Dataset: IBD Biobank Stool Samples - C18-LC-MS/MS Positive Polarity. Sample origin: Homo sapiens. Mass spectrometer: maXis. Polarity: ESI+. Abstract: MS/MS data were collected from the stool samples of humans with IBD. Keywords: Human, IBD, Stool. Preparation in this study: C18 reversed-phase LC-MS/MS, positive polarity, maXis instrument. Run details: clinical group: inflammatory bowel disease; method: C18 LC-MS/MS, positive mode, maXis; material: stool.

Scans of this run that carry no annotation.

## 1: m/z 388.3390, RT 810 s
74.8735 9
105.0734 10
127.9841 10
149.0304 100
150.0329 14
182.0559 9
184.9002 20
207.9998 10
215.0217 11
233.2090 12
235.8239 9
251.1792 10
257.1655 9
370.1238 10

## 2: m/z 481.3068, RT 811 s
95.0853 7
99.1182 8
147.0585 8
149.0903 8
185.8969 10
202.1038 9
227.9377 8
231.9799 8
247.0646 8
274.1452 11
284.2686 8
315.2092 8
441.3263 8
481.3050 100

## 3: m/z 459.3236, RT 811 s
103.9875 10
235.0625 39
236.0624 10
271.9969 11
291.1272 58
291.1791 11
292.1338 39
329.2219 10
347.1924 100
348.1967 11
364.1041 11
367.3047 10
403.2519 14
457.3266 12

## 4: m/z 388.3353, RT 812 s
118.9749 9
133.1114 10
146.9501 8
149.0307 100
160.0414 8
178.0964 9
184.8967 14
200.0265 8
216.2025 9
241.2780 9
259.0226 9
305.0939 8
326.2315 8
345.2088 8

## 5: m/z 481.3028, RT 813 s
162.9148 10
173.0044 11
199.0396 10
211.0269 10
216.0695 10
235.1010 10
239.1691 10
283.1384 11
293.2616 10
301.1673 17
318.1870 10
351.0401 10
369.1102 10
481.2999 100

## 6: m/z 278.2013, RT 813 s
119.0869 10
128.0657 11
138.1037 6
149.0293 100
186.1320 9
197.7852 7
206.1047 8
220.1117 8
220.8821 8
233.1378 10
234.1357 18
248.1536 8
249.1614 10
278.2009 16

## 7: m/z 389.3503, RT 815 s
105.0733 12
123.8529 12
127.0769 11
136.0450 13
149.0288 100
163.0101 10
163.1548 11
165.0927 10
220.1455 11
275.1494 11
296.3379 10
341.2746 14
345.2039 10
387.2786 10

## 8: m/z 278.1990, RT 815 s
144.0945 11
149.0284 100
150.0348 12
167.0677 12
191.0890 17
201.0822 11
222.1289 12
233.1315 10
234.1358 30
235.1362 12
238.1478 11
249.1580 17
250.1616 11
278.1963 33

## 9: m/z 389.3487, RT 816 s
110.0925 14
121.0333 10
149.0274 100
150.0305 18
167.0365 10
172.1348 10
213.0903 9
240.1285 10
245.1023 13
286.2464 9
343.3201 10
350.3351 10
387.2559 10
389.3460 23

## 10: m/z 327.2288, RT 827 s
161.0135 7
186.2193 8
202.8674 10
210.8867 8
215.8922 8
235.8968 9
240.8764 7
244.8800 12
245.8850 8
251.9098 13
272.0955 7
287.7309 8
325.2146 14
327.2289 100

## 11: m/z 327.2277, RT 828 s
115.9649 11
178.8360 6
192.8679 7
204.8625 8
212.8689 8
213.2613 6
215.8857 7
233.9039 8
255.1784 8
261.8982 8
279.9075 8
283.3266 7
325.2108 10
327.2285 100

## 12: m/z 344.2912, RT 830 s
56.9964 5
104.9980 5
121.0263 5
123.1126 5
133.0975 5
135.1163 5
191.1488 4
207.0799 5
232.1705 5
233.8910 4
314.2525 7
328.2603 13
329.2725 6
344.2917 100

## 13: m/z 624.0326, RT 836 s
331.9529 3
353.9533 2
393.9657 3
413.9725 8
415.9707 5
455.9857 4
475.9903 4
477.9861 5
540.0016 13
541.0061 2
558.0150 7
622.0267 100
624.0317 4

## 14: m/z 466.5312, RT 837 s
111.0823 11
119.9967 11
149.0253 12
178.1645 16
193.0530 12
197.9696 11
279.9709 14
280.0840 12
331.8796 12
353.1399 13
391.2019 12
419.1675 12
419.2146 13
466.5326 100

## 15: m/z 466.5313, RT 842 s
149.0224 13
175.1529 12
185.0460 10
189.0284 11
190.8990 10
214.2535 10
283.0965 10
295.2167 10
317.0790 9
335.1446 10
361.2020 10
401.1349 11
464.3300 10
466.5316 100

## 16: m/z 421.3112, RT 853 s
134.9096 10
146.9774 12
164.9882 9
170.9674 11
179.0343 11
185.0082 13
303.2329 10
309.1836 13
321.1392 11
365.2501 40
366.2499 12
366.2838 10
419.2801 11
421.3122 100

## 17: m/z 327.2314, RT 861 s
128.9627 10
186.2160 8
210.8812 11
215.8908 17
216.8920 9
228.8961 9
230.8717 11
233.9065 15
238.8807 9
243.8892 10
251.9076 9
261.8966 11
325.2158 10
327.2316 100

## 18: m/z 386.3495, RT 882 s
97.0643 5
124.1193 5
184.9853 5
191.1073 5
195.1181 5
217.1625 7
241.1700 5
244.1774 6
303.3111 5
341.2046 8
342.2113 5
370.3175 11
370.4488 6
386.3480 100

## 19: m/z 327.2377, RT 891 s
115.9673 10
186.2260 13
202.8712 15
204.8688 10
220.8717 10
232.8723 9
233.9058 19
234.9001 10
235.9003 15
238.8903 11
251.9181 11
261.9022 9
325.2225 16
327.2390 100

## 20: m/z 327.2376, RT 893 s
115.9701 8
210.8902 7
215.8941 20
217.8923 6
220.8689 13
221.8722 8
230.8743 8
232.8688 8
233.9066 9
235.9025 14
243.8967 6
261.9001 10
263.8914 7
327.2371 100

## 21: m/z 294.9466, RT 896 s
115.9675 100
116.9743 9
117.9624 56
118.9631 9
119.9587 13
133.9798 9
135.0103 9
211.9520 14
212.9525 12
213.9551 9
222.1048 9
229.1300 9
229.9626 25
247.9749 15

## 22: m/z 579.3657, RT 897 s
114.0428 10
131.0374 9
142.9703 9
158.9770 9
184.0718 9
206.1390 10
255.0699 10
276.1158 12
327.2362 11
343.2635 9
407.2604 10
512.8691 9
540.4608 13
579.3654 100

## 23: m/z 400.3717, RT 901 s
109.0804 8
133.9737 8
172.1404 14
200.1678 8
232.1046 8
233.0820 12
237.1313 8
284.2680 8
309.1909 9
355.1627 8
357.2035 11
357.2862 8
398.3555 20
400.3700 100

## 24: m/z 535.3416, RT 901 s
140.0813 12
191.0470 11
262.8659 12
273.8133 12
274.8073 13
287.1956 14
289.7987 14
336.8249 18
337.8363 12
338.8089 12
381.8216 13
453.7994 15
532.3894 13
535.3450 100

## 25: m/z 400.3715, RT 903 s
118.9847 11
147.1415 12
152.9681 15
187.1194 12
189.0085 12
213.0496 16
228.1967 14
231.1852 11
261.1230 13
266.1871 14
285.2731 12
373.9676 11
398.3458 21
400.3733 100

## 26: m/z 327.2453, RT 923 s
115.9744 14
116.9809 18
186.2316 16
192.8824 16
210.8917 17
217.8950 23
220.8762 16
222.8719 16
233.9071 25
235.9093 16
243.8958 16
261.9075 18
325.2282 22
327.2471 100

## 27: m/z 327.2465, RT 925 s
115.9684 20
116.9755 15
126.9705 12
194.8786 17
212.8895 13
215.8982 31
217.8955 17
220.8785 34
230.8736 12
233.9159 15
243.9024 18
261.9068 13
325.2324 17
327.2476 100

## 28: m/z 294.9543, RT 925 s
115.9696 100
117.0000 11
117.9653 66
133.9825 25
135.9758 19
158.9703 17
158.9954 11
168.0540 12
171.0382 11
197.1425 11
211.9539 34
231.9629 16
247.9780 11
277.0574 12

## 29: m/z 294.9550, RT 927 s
95.0938 10
99.9916 9
115.9697 100
116.9795 9
117.9652 68
119.9595 11
133.9805 11
135.9753 17
186.0175 11
213.9555 11
229.9711 24
239.9663 9
247.9791 13
249.9740 11

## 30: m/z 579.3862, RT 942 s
190.9252 11
205.0562 12
228.1028 13
254.0878 15
327.2459 22
328.2482 12
340.2198 12
343.2492 18
345.2578 12
377.3357 13
491.3006 12
554.4432 13
577.3334 12
579.3845 100

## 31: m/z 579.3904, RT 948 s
147.0160 11
170.0676 11
204.0601 11
226.0769 10
237.1790 11
279.1736 10
328.2468 10
343.2473 10
395.1680 9
443.1701 10
481.0664 10
493.3295 10
528.9168 12
579.3921 100

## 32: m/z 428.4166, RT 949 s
141.0074 10
156.1435 10
158.9765 10
176.0027 11
217.0536 13
254.7717 12
313.2231 10
341.2357 10
345.1778 11
381.3164 10
383.2309 11
387.1908 10
395.2073 14
428.4166 100

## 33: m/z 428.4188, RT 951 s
100.9776 8
124.0036 8
142.0030 7
158.9737 11
189.0284 7
259.1502 6
263.1205 7
343.1956 7
343.2732 7
393.0138 7
398.3713 7
413.3968 6
425.3341 8
428.4183 100

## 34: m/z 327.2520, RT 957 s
117.9682 17
192.8862 18
202.8769 11
215.9051 13
217.8969 17
220.8867 33
221.8822 11
232.8835 10
233.9171 28
243.9074 14
256.9091 10
261.9123 14
263.9095 12
327.2513 100

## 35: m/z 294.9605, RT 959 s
115.9723 100
117.9682 80
118.9739 11
119.0975 14
119.9623 16
120.0017 14
175.1216 11
190.1761 12
203.9960 21
214.1441 14
229.9724 30
247.9901 13
249.9810 18
281.2148 11

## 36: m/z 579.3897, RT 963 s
90.9792 12
118.9780 12
144.9999 14
159.9801 12
174.9134 12
219.9861 12
229.1034 14
327.2517 21
343.2513 12
345.2730 12
373.2553 13
494.2763 13
515.0941 15
579.3916 100

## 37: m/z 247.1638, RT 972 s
107.0591 8
108.0619 2
124.0855 100
125.0878 10
148.0855 36
149.0845 3
165.1105 14
166.1157 4
189.1097 5

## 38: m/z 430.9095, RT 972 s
90.9740 8
124.0845 5
158.9612 100
159.9620 5
161.0171 6
184.8852 14
222.9854 5
226.0441 8
226.9480 55
227.9528 6
240.0433 5
252.8718 10
268.0588 5
295.0231 5

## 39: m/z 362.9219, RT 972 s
90.9769 21
156.9967 11
158.9608 100
159.9695 13
162.8737 11
176.0682 11
198.0970 11
203.0486 10
226.9146 11
226.9479 44
291.1947 13
324.2021 10
361.1452 21
361.2197 10

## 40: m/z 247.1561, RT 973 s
107.0558 6
124.0589 2
124.0815 100
125.0848 12
148.0805 45
148.1106 2
149.0820 6
165.1059 15
189.1048 4
206.1331 4

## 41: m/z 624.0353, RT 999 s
393.9706 3
413.9746 3
415.9693 2
455.9856 5
475.9954 3
477.9874 5
540.0056 15
541.0070 2
558.0162 3
622.0288 100
624.0302 4

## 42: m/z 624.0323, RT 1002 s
331.9551 2
393.9726 4
413.9769 3
415.9730 3
455.9872 3
475.9936 3
477.9884 5
540.0062 14
558.0149 5
622.0289 100
624.0331 3

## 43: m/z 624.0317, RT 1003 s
331.9531 2
393.9692 4
413.9764 2
415.9723 2
455.9859 3
475.9930 5
477.9893 6
540.0054 17
558.0156 7
622.0294 100
624.0311 2

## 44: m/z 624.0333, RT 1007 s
393.9694 4
415.9732 2
455.9873 3
475.9913 3
477.9888 7
540.0046 13
541.0067 2
558.0171 4
622.0296 100
624.0338 2

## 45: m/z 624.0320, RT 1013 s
393.9696 3
413.9765 3
455.9880 3
475.9932 4
477.9879 5
540.0050 13
558.0154 4
622.0295 100
624.0344 3

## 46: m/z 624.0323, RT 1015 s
331.9532 2
393.9698 4
413.9769 2
415.9710 2
455.9862 3
475.9940 5
477.9891 6
540.0047 12
558.0172 5
622.0297 100
624.0315 3

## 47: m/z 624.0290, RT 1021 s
393.9677 4
413.9737 2
415.9684 2
455.9862 2
475.9888 4
477.9865 8
540.0017 15
541.0046 3
558.0107 5
622.0260 100
624.0303 2
